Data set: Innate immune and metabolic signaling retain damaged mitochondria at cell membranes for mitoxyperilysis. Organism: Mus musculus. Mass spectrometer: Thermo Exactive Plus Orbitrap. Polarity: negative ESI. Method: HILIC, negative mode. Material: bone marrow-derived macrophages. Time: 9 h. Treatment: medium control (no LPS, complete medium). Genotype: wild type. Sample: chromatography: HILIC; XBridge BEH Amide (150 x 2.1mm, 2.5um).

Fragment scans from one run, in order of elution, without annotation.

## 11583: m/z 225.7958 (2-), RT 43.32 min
strong (>30%): 125.900
medium (5-30%): 123.902 127.897 225.796

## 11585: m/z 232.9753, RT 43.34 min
strong (>30%): 59.013
medium (5-30%): 188.986
weak (<5%): 144.996 214.914

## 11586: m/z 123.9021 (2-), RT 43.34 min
strong (>30%): 123.902
weak (<5%): 124.040

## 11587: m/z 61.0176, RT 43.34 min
strong (>30%): 61.018
weak (<5%): 60.993

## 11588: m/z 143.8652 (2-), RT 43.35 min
strong (>30%): 143.865
medium (5-30%): 161.876
weak (<5%): 54.305 83.050 88.565 91.633 95.235 100.077 105.982 121.838 126.056 135.035 152.972 155.931

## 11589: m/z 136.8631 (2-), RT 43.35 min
strong (>30%): 136.863
medium (5-30%): 59.013 92.977
weak (<5%): 93.035 94.981 95.050

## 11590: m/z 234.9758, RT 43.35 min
strong (>30%): 59.013
medium (5-30%): 131.973 175.963
weak (<5%): 134.865

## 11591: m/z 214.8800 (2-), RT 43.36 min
strong (>30%): 122.894 186.898
medium (5-30%): 61.988 114.936 116.935 125.900 168.887
weak (<5%): 123.902 126.056

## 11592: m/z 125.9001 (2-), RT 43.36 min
strong (>30%): 125.900
weak (<5%): 91.632

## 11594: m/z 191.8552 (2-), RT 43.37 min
strong (>30%): 61.988 145.862
medium (5-30%): 163.873
weak (<5%): 143.865 191.856

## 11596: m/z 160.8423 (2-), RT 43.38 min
strong (>30%): 160.842
weak (<5%): 145.891

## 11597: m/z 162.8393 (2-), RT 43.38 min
strong (>30%): 162.839
weak (<5%): 162.894 162.916 163.076

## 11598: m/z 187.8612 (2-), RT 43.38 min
strong (>30%): 141.868
medium (5-30%): 61.988 159.879
weak (<5%): 187.861

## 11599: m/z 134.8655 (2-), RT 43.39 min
strong (>30%): 134.866
weak (<5%): 135.045

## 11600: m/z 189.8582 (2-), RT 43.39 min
strong (>30%): 143.865 161.876
medium (5-30%): 61.988 189.858

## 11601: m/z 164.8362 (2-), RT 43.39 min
strong (>30%): 164.836
weak (<5%): 121.030

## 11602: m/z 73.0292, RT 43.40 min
strong (>30%): 73.029
weak (<5%): 58.936 59.078

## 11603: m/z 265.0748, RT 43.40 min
strong (>30%): 59.013
weak (<5%): 85.029 96.960

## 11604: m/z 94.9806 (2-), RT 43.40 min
strong (>30%): 76.970 94.981

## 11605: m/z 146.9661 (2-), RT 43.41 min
strong (>30%): 61.988
weak (<5%): 57.975

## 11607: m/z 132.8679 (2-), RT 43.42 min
strong (>30%): 132.868
weak (<5%): 63.563 115.004

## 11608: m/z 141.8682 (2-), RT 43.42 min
strong (>30%): 141.868
medium (5-30%): 159.879
weak (<5%): 59.013 60.017 77.406 81.215 91.633 98.779 119.734 147.819

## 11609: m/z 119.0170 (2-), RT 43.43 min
strong (>30%): 76.970 119.017
medium (5-30%): 94.981
weak (<5%): 60.975 101.006 117.001 137.028

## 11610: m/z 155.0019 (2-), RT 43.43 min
strong (>30%): 59.013 91.633 113.061 137.061 139.892
medium (5-30%): 57.975 64.474 67.018 71.155 86.354 139.124 142.768 167.433 172.958

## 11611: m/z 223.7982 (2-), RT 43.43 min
strong (>30%): 123.902 125.900
medium (5-30%): 126.056 223.798

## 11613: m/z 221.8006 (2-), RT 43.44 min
strong (>30%): 123.902
medium (5-30%): 221.801

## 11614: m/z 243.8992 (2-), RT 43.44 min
strong (>30%): 61.988 197.907
weak (<5%): 151.914 243.900

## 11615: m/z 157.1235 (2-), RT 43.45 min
strong (>30%): 157.124
medium (5-30%): 112.923 113.061 139.077
weak (<5%): 57.975 59.013 83.326 97.066 98.216 111.082 113.097 141.891 147.456 158.888

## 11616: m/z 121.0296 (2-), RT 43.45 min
strong (>30%): 121.030
medium (5-30%): 78.967
weak (<5%): 66.336 67.058 78.117 80.352 82.738 85.806 88.913 89.680 89.971 93.034 96.978 118.473

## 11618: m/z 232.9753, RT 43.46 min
strong (>30%): 59.013
medium (5-30%): 188.986 214.914

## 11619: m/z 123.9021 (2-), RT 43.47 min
strong (>30%): 123.902
weak (<5%): 124.040

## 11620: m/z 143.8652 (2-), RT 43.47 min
strong (>30%): 143.865 161.876
weak (<5%): 73.029 74.191 79.773 83.050 85.087 88.580 91.633 122.912 123.653 126.056 129.880 140.997

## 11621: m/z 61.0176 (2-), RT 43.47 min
strong (>30%): 61.018
weak (<5%): 60.993

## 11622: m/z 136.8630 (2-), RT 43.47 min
strong (>30%): 136.863
medium (5-30%): 59.013 92.977
weak (<5%): 93.035 94.981

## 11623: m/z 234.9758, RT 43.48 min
strong (>30%): 59.013
medium (5-30%): 131.973 175.963
weak (<5%): 134.866

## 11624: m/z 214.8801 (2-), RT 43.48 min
strong (>30%): 122.894 186.898
medium (5-30%): 61.988 114.936 116.935 123.902 125.900 168.887
weak (<5%): 59.013

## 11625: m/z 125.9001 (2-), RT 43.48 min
strong (>30%): 125.900
weak (<5%): 91.633

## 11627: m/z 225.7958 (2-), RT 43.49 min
strong (>30%): 125.900 127.897
medium (5-30%): 123.902 225.796

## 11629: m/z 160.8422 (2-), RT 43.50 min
strong (>30%): 160.842
weak (<5%): 145.891

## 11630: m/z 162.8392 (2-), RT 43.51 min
strong (>30%): 162.839
weak (<5%): 162.894 162.916 163.025

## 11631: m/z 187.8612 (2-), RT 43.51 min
strong (>30%): 141.868
medium (5-30%): 61.988 159.879
weak (<5%): 187.861

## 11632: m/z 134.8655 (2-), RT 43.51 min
strong (>30%): 134.866
weak (<5%): 61.647

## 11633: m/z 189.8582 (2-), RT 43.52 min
strong (>30%): 143.865 161.876
medium (5-30%): 61.988
weak (<5%): 189.858

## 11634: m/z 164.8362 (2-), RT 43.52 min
strong (>30%): 164.836
weak (<5%): 149.009

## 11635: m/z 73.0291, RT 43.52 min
strong (>30%): 73.029
weak (<5%): 58.032 64.958

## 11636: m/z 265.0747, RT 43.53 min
strong (>30%): 59.013
medium (5-30%): 85.029 96.960
weak (<5%): 68.942 85.916 107.870 123.842

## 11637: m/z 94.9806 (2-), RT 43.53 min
strong (>30%): 76.970 94.981

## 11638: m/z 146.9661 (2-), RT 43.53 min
strong (>30%): 61.988
weak (<5%): 57.975

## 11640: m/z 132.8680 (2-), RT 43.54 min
strong (>30%): 132.868
weak (<5%): 63.562

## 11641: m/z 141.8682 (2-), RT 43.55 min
strong (>30%): 141.868
medium (5-30%): 159.879
weak (<5%): 59.013 60.017 69.944 72.825 75.857 76.253 84.978 91.200 91.632 130.181 133.484 157.148

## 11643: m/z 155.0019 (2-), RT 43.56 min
strong (>30%): 59.013 91.633 113.061 137.061 139.892
medium (5-30%): 67.418 77.064 103.396 111.045 111.082 129.670 131.279 132.439 151.659

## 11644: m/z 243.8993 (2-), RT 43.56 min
strong (>30%): 61.988 197.907
weak (<5%): 243.900

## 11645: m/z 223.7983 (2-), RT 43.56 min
strong (>30%): 123.902 125.900
medium (5-30%): 223.798
weak (<5%): 91.633 126.056

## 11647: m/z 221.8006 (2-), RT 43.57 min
strong (>30%): 123.902
medium (5-30%): 221.801

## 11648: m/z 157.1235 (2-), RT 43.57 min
strong (>30%): 157.124
medium (5-30%): 57.975 112.923 113.061
weak (<5%): 67.618 97.066 107.150 110.296 113.097 116.245 139.077 141.891 165.279 177.262

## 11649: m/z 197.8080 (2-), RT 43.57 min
strong (>30%): 160.842 162.839 197.808
weak (<5%): 179.984

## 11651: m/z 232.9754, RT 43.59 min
strong (>30%): 59.013
medium (5-30%): 188.986 214.914

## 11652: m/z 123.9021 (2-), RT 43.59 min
strong (>30%): 123.902
weak (<5%): 124.041

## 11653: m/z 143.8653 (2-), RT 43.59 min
strong (>30%): 143.865
medium (5-30%): 126.056 161.876
weak (<5%): 58.029 61.988 66.650 83.050 96.169 102.194 119.482 126.246 127.852 148.072 155.096

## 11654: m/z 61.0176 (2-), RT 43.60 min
strong (>30%): 61.018
weak (<5%): 60.993

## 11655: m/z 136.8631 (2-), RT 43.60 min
strong (>30%): 136.863
medium (5-30%): 59.013 92.977
weak (<5%): 76.970 93.035 94.980 119.017

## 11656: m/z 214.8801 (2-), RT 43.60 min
strong (>30%): 122.894 186.898
medium (5-30%): 61.988 114.936 116.935 123.902 168.887
weak (<5%): 59.013 125.900 126.056

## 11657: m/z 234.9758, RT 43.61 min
strong (>30%): 59.013
medium (5-30%): 131.973 175.962

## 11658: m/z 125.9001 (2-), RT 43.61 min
strong (>30%): 125.900
weak (<5%): 125.929 126.056

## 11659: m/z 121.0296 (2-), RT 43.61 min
strong (>30%): 121.030
medium (5-30%): 78.967
weak (<5%): 51.258 54.307 71.075 75.369 79.534 81.588 93.035 99.014 111.534 125.170 135.017

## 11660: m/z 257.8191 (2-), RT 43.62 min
strong (>30%): 219.846 221.843

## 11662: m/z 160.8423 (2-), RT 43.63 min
strong (>30%): 160.842
weak (<5%): 145.891

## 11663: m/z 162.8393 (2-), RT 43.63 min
strong (>30%): 162.839
weak (<5%): 119.050

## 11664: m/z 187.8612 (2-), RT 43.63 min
strong (>30%): 141.868
medium (5-30%): 61.988 159.879
weak (<5%): 187.861

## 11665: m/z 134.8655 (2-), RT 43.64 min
strong (>30%): 134.866
weak (<5%): 135.045

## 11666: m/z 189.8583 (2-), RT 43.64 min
strong (>30%): 143.865
medium (5-30%): 61.988 161.876 189.858

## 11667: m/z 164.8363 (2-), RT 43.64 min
strong (>30%): 164.836
weak (<5%): 121.030 149.010 183.377

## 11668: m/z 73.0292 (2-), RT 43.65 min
strong (>30%): 73.029
weak (<5%): 59.053 62.441 63.665 66.113 77.949 80.064 84.758

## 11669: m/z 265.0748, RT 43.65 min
strong (>30%): 59.013
weak (<5%): 85.029 96.960 111.926 133.858 159.875 221.747

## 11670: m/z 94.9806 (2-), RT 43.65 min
strong (>30%): 76.970 94.981

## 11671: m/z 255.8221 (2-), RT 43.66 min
strong (>30%): 219.846

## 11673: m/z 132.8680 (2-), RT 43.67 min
strong (>30%): 132.868
weak (<5%): 63.563

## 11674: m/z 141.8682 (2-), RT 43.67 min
strong (>30%): 141.868
medium (5-30%): 159.879
weak (<5%): 50.196 55.412 59.013 60.017 91.824 99.524 99.926 106.872 118.170 120.974 134.206 147.823

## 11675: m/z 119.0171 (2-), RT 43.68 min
strong (>30%): 76.970 119.017
medium (5-30%): 94.981
weak (<5%): 60.975 101.006 117.002 137.028

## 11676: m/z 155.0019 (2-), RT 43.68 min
strong (>30%): 57.975 59.013 91.633 111.081 139.892
medium (5-30%): 50.064 51.312 55.299 56.890 66.017 73.592 79.694 106.191 112.611

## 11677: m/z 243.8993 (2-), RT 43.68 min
strong (>30%): 61.988 197.907
weak (<5%): 151.914 243.900

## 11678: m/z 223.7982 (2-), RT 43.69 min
strong (>30%): 123.902 125.900 223.799
weak (<5%): 91.632 126.056

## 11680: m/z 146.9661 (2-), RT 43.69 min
strong (>30%): 61.988

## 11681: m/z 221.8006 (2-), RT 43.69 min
strong (>30%): 123.902
medium (5-30%): 221.801

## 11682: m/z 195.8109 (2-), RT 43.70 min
strong (>30%): 160.842 195.811
weak (<5%): 61.988 103.920

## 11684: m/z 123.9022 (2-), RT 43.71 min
strong (>30%): 123.902

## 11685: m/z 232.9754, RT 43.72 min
strong (>30%): 59.013
medium (5-30%): 188.986
weak (<5%): 214.914

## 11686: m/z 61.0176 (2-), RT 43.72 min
strong (>30%): 61.018
weak (<5%): 60.993

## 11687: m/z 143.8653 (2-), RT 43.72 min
strong (>30%): 143.865 161.876
medium (5-30%): 126.056
weak (<5%): 53.428 60.019 66.960 83.050 91.634 94.707 97.681 98.462 127.505 131.445 132.113

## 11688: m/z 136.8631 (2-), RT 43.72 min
strong (>30%): 136.863
medium (5-30%): 59.013 92.977
weak (<5%): 93.035 94.981

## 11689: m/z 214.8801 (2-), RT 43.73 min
strong (>30%): 114.936 122.894 186.898
medium (5-30%): 61.988 116.935 125.900 168.887
weak (<5%): 59.013 123.902 126.056
